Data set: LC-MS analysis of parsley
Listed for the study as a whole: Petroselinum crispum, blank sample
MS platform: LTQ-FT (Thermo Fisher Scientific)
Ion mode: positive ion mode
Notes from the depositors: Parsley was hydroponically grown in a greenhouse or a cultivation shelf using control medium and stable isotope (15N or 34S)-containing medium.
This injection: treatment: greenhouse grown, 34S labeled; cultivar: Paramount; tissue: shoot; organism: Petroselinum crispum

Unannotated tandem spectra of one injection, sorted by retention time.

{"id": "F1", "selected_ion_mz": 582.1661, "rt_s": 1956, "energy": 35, "peaks": [[189.0853,21],[207.0816,41],[230.9758,48],[249.0194,100],[273.0944,7],[317.0654,18],[323.2001,9],[335.0331,14],[352.9560,99],[370.7797,12],[388.2859,10],[388.9577,46],[406.1376,14],[407.0716,34],[424.9409,15],[442.1439,10],[450.3107,9],[564.1970,8]]}

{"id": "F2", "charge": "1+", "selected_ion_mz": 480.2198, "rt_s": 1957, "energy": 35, "peaks": [[248.1551,10],[333.1857,4],[377.2051,46],[395.0720,100]]}

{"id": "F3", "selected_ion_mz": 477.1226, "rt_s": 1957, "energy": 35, "peaks": [[283.1663,100],[284.2390,8],[297.0851,10],[328.0953,3],[329.1450,4],[330.2159,3],[345.3117,6],[346.2524,3],[348.2356,2],[405.0166,2],[406.1956,3],[419.2150,5],[423.0965,4],[433.1582,7],[441.0536,5],[458.5262,5],[459.2379,7]]}

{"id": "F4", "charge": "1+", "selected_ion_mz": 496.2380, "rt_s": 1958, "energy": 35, "peaks": [[217.0364,12],[302.2902,7],[316.8990,19],[321.2633,27],[331.3367,8],[335.2307,100],[377.1763,19],[394.1242,19],[421.4453,7],[422.0520,53],[435.2561,12],[437.2480,35],[453.1658,8],[461.1513,36],[479.1070,89],[480.3022,19],[482.4938,8],[487.8161,14]]}

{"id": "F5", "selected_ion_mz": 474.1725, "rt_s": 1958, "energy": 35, "peaks": [[327.1700,100],[345.1496,21],[456.1662,17]]}

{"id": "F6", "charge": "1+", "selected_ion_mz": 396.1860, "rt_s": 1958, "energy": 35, "peaks": [[199.1665,7],[234.0154,46],[247.1525,53],[248.1608,37],[249.0935,94],[249.7502,12],[264.9672,7],[266.1427,8],[267.0496,66],[273.3286,8],[281.3076,12],[316.1360,11],[321.0364,24],[350.1563,11],[351.1162,9],[378.1680,100],[379.2303,32],[387.1892,17]]}

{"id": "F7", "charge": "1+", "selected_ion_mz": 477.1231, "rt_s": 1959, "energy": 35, "peaks": [[229.1122,10],[240.2404,4],[283.2094,100],[284.0957,20],[297.0790,23],[298.1371,4],[328.2491,17],[329.1847,5],[345.1726,11],[346.1131,4],[393.1082,4],[419.1742,15],[423.1541,16],[424.0273,5],[433.3375,16],[458.3753,8],[459.1537,18],[470.2846,9]]}

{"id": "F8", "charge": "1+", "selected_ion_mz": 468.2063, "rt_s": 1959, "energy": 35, "peaks": [[305.1487,91],[306.2218,100],[307.2076,12],[339.2125,2],[347.1645,4],[424.4496,2],[432.4757,3],[451.1174,5]]}

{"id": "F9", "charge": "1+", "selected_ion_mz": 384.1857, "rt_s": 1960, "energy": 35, "peaks": [[170.1003,12],[223.1834,67],[231.8959,16],[245.0878,22],[249.2282,9],[259.0626,52],[269.8126,11],[272.2791,10],[295.1713,54],[296.1273,11],[308.8631,20],[311.2914,12],[324.8091,11],[339.1485,10],[367.2312,100],[367.9846,17],[375.8596,11],[378.1115,11]]}

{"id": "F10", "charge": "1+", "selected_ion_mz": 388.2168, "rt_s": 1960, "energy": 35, "peaks": [[209.0647,100],[370.4207,5]]}

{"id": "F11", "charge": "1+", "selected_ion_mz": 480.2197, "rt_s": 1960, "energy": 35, "peaks": [[248.1534,6],[249.1058,8],[319.2365,6],[334.1824,5],[377.2294,12],[378.2358,53],[395.1686,21],[396.1833,100],[437.1933,25],[463.1194,3]]}

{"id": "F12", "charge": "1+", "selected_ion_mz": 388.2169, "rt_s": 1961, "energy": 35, "peaks": [[209.0612,100],[370.1468,2],[370.9179,3]]}

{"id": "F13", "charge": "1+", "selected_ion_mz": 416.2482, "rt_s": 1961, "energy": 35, "peaks": [[133.0847,2],[209.0907,100]]}

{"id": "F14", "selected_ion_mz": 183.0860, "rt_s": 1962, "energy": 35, "peaks": [[68.9337,4],[98.9477,3],[110.9686,3],[123.0489,2],[129.0002,10],[141.9555,9],[147.0276,54],[165.0189,100]]}

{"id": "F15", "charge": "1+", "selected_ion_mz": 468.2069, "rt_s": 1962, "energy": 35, "peaks": [[276.2611,2],[288.0554,3],[305.1532,75],[306.1883,100],[307.2686,15],[339.2165,2],[345.0747,3],[347.0567,2],[359.8445,2],[361.2343,2],[365.0659,2],[414.9911,3],[424.2535,9],[433.1626,3],[435.8607,4],[449.6580,4],[450.2650,12],[451.2349,3]]}

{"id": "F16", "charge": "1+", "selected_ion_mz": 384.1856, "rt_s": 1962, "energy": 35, "peaks": [[165.1781,16],[188.0647,17],[205.9845,16],[223.0874,100],[259.0819,96],[260.0538,26],[269.1065,31],[271.3275,37],[281.1988,19],[293.3449,14],[297.1368,18],[320.2216,22],[336.2375,19],[339.2449,39],[349.0567,21],[367.0612,98],[376.0119,44],[378.7516,32]]}

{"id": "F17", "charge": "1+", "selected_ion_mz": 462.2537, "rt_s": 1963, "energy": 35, "peaks": [[283.1572,100],[444.3088,3],[445.0221,3]]}

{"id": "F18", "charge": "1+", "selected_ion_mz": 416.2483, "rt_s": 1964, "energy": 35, "peaks": [[133.0153,2],[209.0665,100]]}

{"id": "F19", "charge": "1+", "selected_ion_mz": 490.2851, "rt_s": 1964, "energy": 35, "peaks": [[177.0427,4],[283.2060,100]]}

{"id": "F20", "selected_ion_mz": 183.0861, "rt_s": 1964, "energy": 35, "peaks": [[68.9099,4],[98.9749,3],[110.9446,4],[122.9757,2],[128.9478,9],[141.9055,8],[146.9719,55],[164.9171,100]]}

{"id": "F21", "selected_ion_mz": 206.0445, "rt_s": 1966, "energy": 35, "peaks": [[160.0993,2],[187.9834,100]]}

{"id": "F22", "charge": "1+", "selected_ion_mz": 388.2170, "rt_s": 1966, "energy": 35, "peaks": [[133.0594,2],[209.0344,71],[210.0495,100],[333.1362,19],[345.1053,7],[371.2398,7]]}

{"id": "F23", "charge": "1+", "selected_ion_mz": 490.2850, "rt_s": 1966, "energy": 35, "peaks": [[177.0533,3],[283.2145,100],[472.1838,2]]}

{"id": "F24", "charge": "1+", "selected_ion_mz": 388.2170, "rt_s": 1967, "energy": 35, "peaks": [[209.0655,79],[210.0988,100],[333.1727,19],[345.0903,5],[371.3190,4],[372.0214,3]]}

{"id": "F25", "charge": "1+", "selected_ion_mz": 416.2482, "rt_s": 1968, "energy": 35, "peaks": [[209.0773,100],[210.1458,85]]}

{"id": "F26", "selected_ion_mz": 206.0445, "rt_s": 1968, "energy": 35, "peaks": [[160.0552,2],[187.9834,100]]}

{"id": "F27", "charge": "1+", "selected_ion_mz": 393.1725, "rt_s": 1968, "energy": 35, "peaks": [[231.0863,100],[232.1768,3],[245.0585,11],[246.1013,4],[263.0146,3]]}

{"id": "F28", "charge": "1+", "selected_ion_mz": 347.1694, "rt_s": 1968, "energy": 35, "peaks": [[109.0551,10],[127.1068,11],[138.9981,42],[157.0726,23],[167.1055,14],[185.0278,87],[190.9261,11],[285.2090,9],[287.1157,52],[289.2517,6],[298.8905,6],[301.0340,14],[303.0694,18],[305.2184,13],[311.1993,51],[329.1729,100],[337.7097,6],[338.7270,7]]}

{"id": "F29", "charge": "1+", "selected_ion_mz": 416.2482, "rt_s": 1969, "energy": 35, "peaks": [[132.9555,4],[209.0085,97],[210.1367,100],[399.1004,3]]}

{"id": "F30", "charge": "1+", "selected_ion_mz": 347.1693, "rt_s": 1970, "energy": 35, "peaks": [[121.0164,5],[127.0573,15],[139.0213,40],[157.0965,21],[167.1813,21],[172.9310,8],[185.1018,50],[190.8477,8],[202.9590,6],[232.9951,10],[287.1401,62],[288.1591,5],[293.3640,6],[301.1111,6],[303.2066,8],[311.1765,75],[329.2509,100],[337.7206,7]]}

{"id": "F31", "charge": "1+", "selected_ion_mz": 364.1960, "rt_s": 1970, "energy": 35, "peaks": [[183.1342,4],[185.0782,19],[203.0057,22],[216.9535,9],[249.2619,8],[260.8024,7],[291.1883,7],[305.1505,7],[317.9314,23],[319.3664,13],[323.1840,4],[327.9049,10],[329.1042,19],[338.0686,5],[347.1362,100],[348.1477,8],[355.6544,6]]}

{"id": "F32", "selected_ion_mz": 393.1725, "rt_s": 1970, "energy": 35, "peaks": [[231.1250,100],[232.1517,2],[245.0488,11],[246.0428,3],[263.0324,3]]}

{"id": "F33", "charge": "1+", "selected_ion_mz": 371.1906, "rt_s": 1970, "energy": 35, "peaks": [[177.0491,7],[191.0679,12],[200.8816,8],[202.9588,100],[209.1365,25],[240.0341,8],[257.0438,8],[259.0555,8],[275.1134,9],[291.3277,12],[302.9053,8],[314.2314,11],[325.3577,24],[327.3277,23],[330.0076,7],[343.3153,12],[347.2199,7],[353.1212,63]]}

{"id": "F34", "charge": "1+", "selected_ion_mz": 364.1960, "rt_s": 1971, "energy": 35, "peaks": [[185.0247,20],[189.0430,17],[200.1761,20],[203.1765,25],[229.0254,9],[235.9356,6],[240.2409,7],[265.0358,10],[319.0309,6],[321.1352,9],[327.2026,10],[329.2631,16],[335.8260,22],[337.2287,36],[338.2906,7],[347.1714,100],[348.3635,14],[350.3633,6]]}

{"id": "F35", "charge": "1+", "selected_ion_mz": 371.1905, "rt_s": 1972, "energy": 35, "peaks": [[133.1187,4],[162.1761,6],[191.1801,5],[203.1016,100],[207.2001,5],[209.0048,28],[236.7847,7],[261.2112,6],[264.9985,8],[266.1350,6],[295.3436,4],[323.0925,7],[325.0506,8],[327.2343,4],[334.9628,6],[342.1599,7],[343.1345,16],[353.1586,71]]}

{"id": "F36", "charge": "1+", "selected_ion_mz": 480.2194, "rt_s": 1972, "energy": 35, "peaks": [[248.1369,5],[249.1888,6],[319.1771,6],[333.1924,2],[334.1490,4],[377.3340,10],[378.2530,50],[395.1967,25],[396.0646,100],[437.2701,2]]}

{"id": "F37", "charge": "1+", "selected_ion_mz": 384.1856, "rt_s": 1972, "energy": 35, "peaks": [[157.9185,10],[209.9766,13],[213.1416,4],[230.9303,85],[237.9939,7],[247.1740,5],[266.8603,4],[278.2050,4],[300.1539,16],[314.9910,8],[325.0663,7],[326.6958,7],[333.0446,75],[340.0775,18],[350.2667,18],[350.9550,100],[368.2186,18],[377.1829,14]]}

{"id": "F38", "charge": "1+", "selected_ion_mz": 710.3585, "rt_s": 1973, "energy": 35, "peaks": [[206.0074,72],[238.2386,82],[260.0479,58],[283.2171,45],[320.3068,55],[351.0250,65],[360.2893,58],[422.1470,44],[502.3162,82],[505.0239,68],[528.1564,52],[530.2032,51],[544.3774,58],[581.3693,65],[655.9243,59],[674.0491,44],[692.4536,100],[693.4346,47]]}

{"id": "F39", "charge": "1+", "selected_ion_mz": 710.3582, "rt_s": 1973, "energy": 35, "peaks": [[221.0323,20],[268.8960,31],[279.1581,20],[346.9035,19],[359.1198,18],[373.3737,21],[401.2641,51],[410.0682,23],[462.4679,40],[530.4532,33],[542.1350,21],[543.6528,26],[545.2305,48],[578.0345,74],[581.3497,21],[607.6380,34],[666.2324,23],[691.9631,100]]}

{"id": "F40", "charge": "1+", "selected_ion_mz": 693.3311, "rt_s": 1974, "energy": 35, "peaks": [[347.3682,81],[360.3299,21],[396.9866,21],[445.0254,47],[501.4354,21],[504.6019,27],[546.5941,24],[557.9916,31],[561.0876,17],[569.1404,24],[574.1172,41],[578.3809,29],[624.1131,100],[630.8864,22],[648.4912,67],[649.3066,12],[657.6347,36],[675.0782,53]]}

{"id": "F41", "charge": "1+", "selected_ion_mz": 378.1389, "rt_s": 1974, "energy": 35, "peaks": [[121.8766,3],[170.8851,7],[205.1534,10],[216.1983,6],[223.2035,4],[231.1248,27],[239.8604,4],[249.1922,17],[253.1943,7],[275.9261,11],[301.9868,7],[318.3138,3],[332.2014,13],[333.2383,20],[334.2345,100],[342.1387,11],[358.9742,4],[360.2215,6]]}

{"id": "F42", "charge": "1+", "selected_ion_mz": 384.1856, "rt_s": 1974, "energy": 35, "peaks": [[120.9900,14],[201.1040,8],[212.9322,6],[224.1530,12],[229.0979,9],[230.8463,95],[314.3619,16],[322.2097,7],[328.3487,10],[333.0500,100],[338.1019,15],[340.7130,25],[349.6567,29],[351.1674,16],[368.3036,72],[369.1298,31]]}

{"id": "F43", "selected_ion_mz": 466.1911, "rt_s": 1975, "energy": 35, "peaks": [[137.0382,41],[151.0497,8],[178.9018,3],[276.1325,2],[281.1465,3],[285.9068,5],[304.0869,5],[305.1854,100],[319.1971,7],[329.7364,4],[333.2708,4],[337.3094,4],[394.6857,3],[402.1680,3],[421.8956,11],[438.1684,3],[447.3726,7],[448.0252,10]]}

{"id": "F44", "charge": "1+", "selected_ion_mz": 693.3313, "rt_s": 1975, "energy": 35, "peaks": [[315.0925,34],[347.1936,33],[385.8831,58],[433.2195,60],[480.2635,49],[505.7490,74],[510.8513,35],[512.7861,58],[519.5523,33],[603.3199,82],[611.6981,100],[639.2266,32],[656.9406,40],[662.5662,31],[665.3444,40],[674.6266,65],[675.3140,68],[676.3984,36]]}

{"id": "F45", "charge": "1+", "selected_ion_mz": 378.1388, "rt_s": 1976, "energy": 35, "peaks": [[199.0168,5],[215.0829,18],[215.9514,5],[222.1817,7],[231.1057,38],[248.3096,17],[249.2554,29],[253.0186,8],[272.1663,9],[275.9665,24],[284.1347,5],[290.8089,5],[307.2215,18],[331.9528,20],[334.3378,100],[335.1916,5],[342.3947,8],[360.3500,48]]}

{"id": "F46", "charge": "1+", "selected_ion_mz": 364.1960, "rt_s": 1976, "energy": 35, "peaks": [[192.9189,17],[233.2208,18],[233.8921,12],[242.0938,15],[256.0484,10],[262.2405,17],[271.1310,12],[274.1689,14],[276.8923,23],[283.6954,9],[285.2358,55],[293.0175,10],[322.2758,21],[330.2244,9],[331.1350,8],[338.2601,18],[348.2867,100],[356.8864,13]]}

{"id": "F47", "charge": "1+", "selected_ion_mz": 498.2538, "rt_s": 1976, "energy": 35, "peaks": [[209.2373,37],[294.9714,19],[320.2307,61],[322.3605,13],[328.2829,14],[335.2075,42],[336.1738,100],[337.1263,23],[407.2167,9],[409.1671,9],[423.1951,14],[440.3957,10],[441.6701,14],[454.0909,11],[455.2071,14],[462.9069,8],[480.3243,59],[481.1810,8]]}

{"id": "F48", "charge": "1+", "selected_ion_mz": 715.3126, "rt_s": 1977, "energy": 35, "peaks": [[265.2228,2],[298.8222,4],[369.2986,100],[457.1889,2],[511.2932,5],[517.1957,2],[556.6827,5],[586.1269,5],[613.7026,2],[640.1862,2],[661.0269,2],[697.2829,3]]}

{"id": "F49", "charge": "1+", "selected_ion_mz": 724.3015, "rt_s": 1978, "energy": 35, "peaks": [[287.1169,11],[329.9891,9],[361.1426,36],[367.1340,9],[378.1521,12],[401.1761,11],[420.1404,15],[539.8397,15],[541.4045,11],[567.4959,12],[574.7854,13],[582.4580,12],[592.2446,28],[603.7621,16],[661.1066,28],[663.4184,9],[680.2396,19],[706.2128,100]]}

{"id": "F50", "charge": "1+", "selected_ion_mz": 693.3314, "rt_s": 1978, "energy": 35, "peaks": [[219.1197,29],[285.1147,12],[316.3732,40],[327.1416,24],[341.1534,15],[388.1070,19],[415.0640,40],[488.3681,36],[521.1587,31],[530.5187,48],[531.5704,35],[532.2584,71],[576.1063,50],[586.8783,88],[604.2206,22],[647.9732,28],[676.3077,100]]}

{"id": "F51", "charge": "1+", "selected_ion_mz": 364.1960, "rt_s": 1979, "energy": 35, "peaks": [[163.0412,42],[189.1901,23],[196.0255,32],[203.9907,96],[234.2138,16],[253.1554,19],[274.1127,97],[276.1308,33],[285.2751,68],[292.3276,32],[302.9346,16],[303.9835,33],[306.2477,35],[322.2518,32],[325.1857,41],[330.2976,43],[348.0813,100],[357.3036,32]]}

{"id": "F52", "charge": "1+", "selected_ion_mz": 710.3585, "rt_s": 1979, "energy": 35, "peaks": [[301.3499,15],[322.3188,8],[363.2468,10],[365.4035,20],[461.8918,7],[475.9298,8],[529.1756,11],[545.0562,9],[546.4390,15],[549.1331,100],[582.1096,6],[601.3613,9],[610.9608,23],[636.4150,12],[651.0366,7],[665.3720,12],[674.8898,18],[677.1968,25]]}

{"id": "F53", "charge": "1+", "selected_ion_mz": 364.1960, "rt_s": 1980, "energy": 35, "peaks": [[139.0427,16],[149.0291,14],[166.9633,62],[185.0619,100],[202.0713,5],[218.1971,3],[227.1078,6],[238.2273,8],[262.3103,5],[321.1385,20],[346.1130,21],[347.2617,15]]}

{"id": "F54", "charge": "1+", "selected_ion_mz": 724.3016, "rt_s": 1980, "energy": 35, "peaks": [[230.0475,33],[317.2887,42],[332.0019,55],[375.7001,23],[378.0305,54],[383.2382,100],[403.2158,23],[424.1838,33],[466.1990,22],[549.8086,46],[606.2378,36],[638.5797,27],[664.6820,26],[678.2401,54],[680.6797,23],[688.5170,36],[706.1502,43],[714.2424,54]]}

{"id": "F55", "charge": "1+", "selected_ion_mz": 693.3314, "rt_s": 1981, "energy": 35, "peaks": [[370.1617,16],[400.3096,13],[430.0757,11],[432.0132,31],[462.3374,29],[489.1657,19],[522.3289,26],[532.3889,100],[548.5212,10],[564.5331,57],[574.0762,11],[619.0312,10],[658.3890,17],[676.5926,28],[677.3506,26]]}

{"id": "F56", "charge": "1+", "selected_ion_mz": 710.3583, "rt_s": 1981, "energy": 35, "peaks": [[301.1756,43],[364.8510,9],[367.1158,10],[373.2957,13],[416.9244,10],[481.9974,9],[506.0333,12],[531.3839,8],[535.5204,24],[541.4374,14],[549.1375,100],[579.1987,23],[588.0587,17],[644.9789,8],[650.3096,7],[665.4432,7],[690.1038,26],[693.4191,38]]}

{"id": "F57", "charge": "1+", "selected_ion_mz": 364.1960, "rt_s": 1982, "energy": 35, "peaks": [[121.1551,27],[139.1108,21],[146.1181,20],[167.0041,100],[185.0479,74],[205.1078,9],[219.8820,14],[235.0483,22],[274.0876,13],[287.0901,32],[287.9618,30],[289.1184,12],[307.9802,14],[318.3054,10],[320.1745,13],[337.2068,13],[346.3894,42],[347.2068,31]]}

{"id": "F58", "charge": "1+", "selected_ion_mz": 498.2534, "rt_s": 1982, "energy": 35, "peaks": [[209.1266,17],[251.2177,6],[261.9728,6],[272.2639,10],[287.9140,7],[295.0941,12],[320.1713,13],[326.0062,8],[328.0618,7],[335.3350,12],[336.2139,75],[337.2258,10],[362.2898,13],[369.1252,15],[381.3134,9],[429.9633,10],[462.4510,9],[480.0617,100]]}

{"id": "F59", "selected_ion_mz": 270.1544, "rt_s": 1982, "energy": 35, "peaks": [[145.0110,17],[152.9165,100],[162.1168,10],[171.0029,9],[200.0449,9],[202.9305,18],[209.9758,6],[215.1230,7],[225.2129,8],[226.1603,21],[228.1259,11],[228.9543,23],[240.1199,5],[241.7996,19],[252.1609,66],[253.2112,12],[255.0576,13],[259.9054,11]]}

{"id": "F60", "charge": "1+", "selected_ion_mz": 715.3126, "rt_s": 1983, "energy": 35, "peaks": [[369.2153,100],[522.0965,2],[551.2767,2],[583.4191,2],[586.3196,3],[697.0558,7]]}

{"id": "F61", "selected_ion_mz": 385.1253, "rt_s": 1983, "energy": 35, "peaks": [[137.0596,4],[143.1809,5],[172.8524,7],[205.1106,5],[222.9983,32],[267.2114,11],[270.9992,7],[283.1080,16],[289.1611,35],[295.1351,9],[309.1583,6],[337.0161,6],[341.0966,26],[347.1574,7],[349.2806,17],[365.1867,8],[367.1639,100],[376.7195,10]]}

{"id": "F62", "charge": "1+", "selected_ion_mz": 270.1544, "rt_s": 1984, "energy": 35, "peaks": [[149.0351,11],[152.9618,98],[154.1996,11],[192.0598,17],[199.2332,13],[205.8127,14],[213.2489,14],[214.1640,12],[224.2704,12],[225.2444,14],[226.1149,12],[227.1028,14],[228.0402,17],[229.1172,23],[242.1423,23],[242.9993,18],[252.1415,100],[253.2207,20]]}

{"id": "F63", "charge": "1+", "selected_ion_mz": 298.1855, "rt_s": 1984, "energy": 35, "peaks": [[135.9663,12],[235.1679,3],[253.1597,100]]}

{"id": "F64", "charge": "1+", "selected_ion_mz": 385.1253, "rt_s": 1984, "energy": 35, "peaks": [[202.9954,7],[223.0416,17],[252.1178,7],[264.7755,27],[270.9649,9],[283.2980,8],[289.1411,22],[309.0433,14],[315.1563,7],[321.0272,7],[325.1189,17],[327.1613,9],[337.0569,6],[338.7755,11],[343.1901,9],[349.1860,16],[366.9132,100],[367.6768,10]]}

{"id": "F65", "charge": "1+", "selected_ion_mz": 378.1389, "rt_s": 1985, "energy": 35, "peaks": [[137.0765,5],[177.2188,5],[189.0947,7],[205.1207,6],[213.0195,29],[217.2726,6],[219.0312,6],[244.0880,8],[257.2591,14],[285.1721,7],[297.7567,22],[317.1614,6],[321.3269,7],[333.3977,25],[341.1362,19],[361.1699,100],[362.0052,5],[369.8247,10]]}

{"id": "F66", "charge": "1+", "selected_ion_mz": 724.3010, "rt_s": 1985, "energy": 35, "peaks": [[249.1910,31],[301.1308,31],[344.8882,25],[363.2474,40],[399.3036,29],[440.3644,42],[481.3490,50],[521.1990,31],[544.9948,68],[563.1419,71],[574.7806,42],[578.2975,88],[580.2552,51],[596.3376,29],[627.7180,88],[662.2414,69],[706.9490,100],[707.6407,57]]}

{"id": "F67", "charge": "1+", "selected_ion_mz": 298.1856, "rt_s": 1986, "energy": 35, "peaks": [[136.0234,9],[234.9916,3],[253.1014,100]]}

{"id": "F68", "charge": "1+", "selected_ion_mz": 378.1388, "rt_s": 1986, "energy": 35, "peaks": [[147.9305,8],[159.1613,7],[199.0899,12],[206.8219,7],[217.2400,8],[229.2584,6],[233.2831,9],[246.8068,8],[257.0508,19],[267.2223,7],[277.1884,27],[288.9852,6],[293.1221,11],[323.0262,10],[334.1639,6],[335.0806,8],[360.9739,100],[362.0072,24]]}

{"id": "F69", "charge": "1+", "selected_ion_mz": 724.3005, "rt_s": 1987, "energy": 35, "peaks": [[360.0824,35],[364.1831,35],[365.3739,55],[376.9804,31],[379.1219,32],[383.1433,35],[399.1879,30],[406.9003,45],[413.2639,49],[509.1940,44],[515.0989,60],[521.3254,28],[559.6348,100],[564.9957,77],[578.1706,78],[582.4847,72],[632.7075,44],[707.6080,82]]}

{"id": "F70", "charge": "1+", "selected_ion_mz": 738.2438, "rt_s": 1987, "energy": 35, "peaks": [[253.9705,55],[263.3318,31],[281.3346,33],[378.1489,53],[431.0972,44],[441.3565,34],[443.7380,31],[520.2703,34],[527.2100,35],[576.1631,58],[588.0143,35],[621.0944,100],[630.2568,33],[686.6783,54],[702.1521,40],[720.3845,33],[729.0022,99],[729.7177,36]]}

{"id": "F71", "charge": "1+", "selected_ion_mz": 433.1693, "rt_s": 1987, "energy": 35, "peaks": [[139.1639,13],[149.1500,10],[209.0886,28],[245.1369,15],[253.0148,52],[270.0886,50],[271.2041,39],[327.1390,15],[343.2878,9],[352.3522,13],[369.1386,10],[371.3037,11],[378.9943,10],[387.1890,9],[396.6664,13],[414.1975,20],[415.1814,100],[424.7757,9]]}

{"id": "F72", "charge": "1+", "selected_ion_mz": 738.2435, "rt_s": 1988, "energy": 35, "peaks": [[286.0248,17],[329.3480,18],[330.8138,16],[406.9586,20],[410.3581,18],[424.7524,21],[473.5070,27],[488.4411,17],[506.2538,34],[514.5062,21],[539.9512,20],[561.4553,59],[576.8015,22],[622.4637,45],[684.7140,32],[699.8501,58],[720.1985,100],[721.6023,22]]}

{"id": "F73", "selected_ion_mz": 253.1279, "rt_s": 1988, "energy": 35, "peaks": [[102.9096,16],[121.0035,2],[133.0659,8],[146.9916,10],[207.0349,35],[235.0961,100]]}

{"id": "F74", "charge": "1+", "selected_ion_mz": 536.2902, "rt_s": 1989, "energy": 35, "peaks": [[357.1766,100],[518.5729,6],[519.2170,3]]}
